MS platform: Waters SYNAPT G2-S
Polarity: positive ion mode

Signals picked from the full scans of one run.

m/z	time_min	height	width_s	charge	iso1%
199.1793	23.87	2.0e2	44	-	-
289.8596	23.95	4.9e2	20	-	-
241.8776	23.95	4.3e2	44	-	-
186.9000	23.95	3.7e2	84	-	-
210.9309	23.95	3.5e2	39	-	-
411.7548	23.95	2.5e2	31	-	-
238.8911	23.95	2.4e2	69	-	-
353.8339	23.95	1.9e2	28	-	-
445.8021	23.95	1.7e2	24	-	-
309.8634	24.00	4.9e2	48	-	-
282.9014	24.00	3.5e2	28	-	-
258.8900	24.00	3.2e2	52	-	-
302.8904	24.00	2.8e2	31	-	-
474.7672	24.00	2.6e2	23	-	-
365.8225	24.00	2.0e2	36	-	-
376.8595	24.00	1.9e2	76	-	-
546.7324	24.00	1.5e2	28	-	-
385.8038	24.08	4.6e2	39	-	-
331.8421	24.08	4.2e2	69	-	-
270.9100	24.08	4.0e2	52	-	-
330.8514	24.08	3.6e2	48	-	-
386.8035	24.08	3.3e2	103	-	-
430.9126	24.08	3.2e2	48	-	-
479.7830	24.08	2.9e2	44	-	-
468.7577	24.08	2.8e2	64	-	-
341.8297	24.08	2.8e2	28	-	-
507.7696	24.08	1.5e2	28	-	-
339.8354	24.14	6.4e2	108	-	-
219.8953	24.14	5.1e2	24	-	-
475.8073	24.14	2.7e2	39	-	-
484.7550	24.14	2.5e2	39	-	-
457.7710	24.14	2.2e2	43	-	-
291.8568	24.14	2.1e2	31	-	-
307.8647	24.20	1.2e3	20	-	-
385.8452	24.20	7.2e2	39	-	-
304.8942	24.20	2.8e2	39	-	-
213.9234	24.20	2.5e2	24	-	-
441.2946	24.20	2.2e2	28	-	-
370.8345	24.20	2.1e2	39	-	-
286.8781	24.20	1.9e2	33	-	-
132.0465	24.20	1.6e2	36	-	-
309.9351	24.28	4.4e2	35	-	-
294.8330	24.28	3.9e2	23	-	-
232.8894	24.28	3.1e2	67	-	-
377.8531	24.28	3.1e2	48	-	-
351.8341	24.28	2.5e2	69	-	-
242.9219	24.28	2.5e2	25	-	-
312.8358	24.28	2.4e2	44	-	-
379.7878	24.28	2.3e2	41	-	-
218.8709	24.28	2.3e2	67	-	-
464.7761	24.28	2.3e2	72	-	-
129.1386	24.28	2.2e2	25	-	-
273.8902	24.33	2.9e2	36	-	-
480.7855	24.33	2.8e2	79	-	-
224.1280	24.33	2.6e2	39	-	-
429.7624	24.33	2.1e2	28	-	-
226.9100	24.33	1.8e2	33	-	-
242.8861	24.41	3.5e2	23	-	-
365.0999	24.41	2.9e2	28	-	-
149.9250	24.41	2.1e2	28	-	-
405.8434	24.41	1.6e2	23	-	-
294.8849	24.41	1.6e2	31	-	-
485.7615	24.41	1.5e2	23	-	-
289.8556	24.47	3.8e2	39	-	-
394.7897	24.47	3.2e2	20	-	-
549.7368	24.47	1.6e2	36	-	-
397.8317	24.55	1.9e2	28	-	-
186.9231	24.61	2.5e2	43	-	-
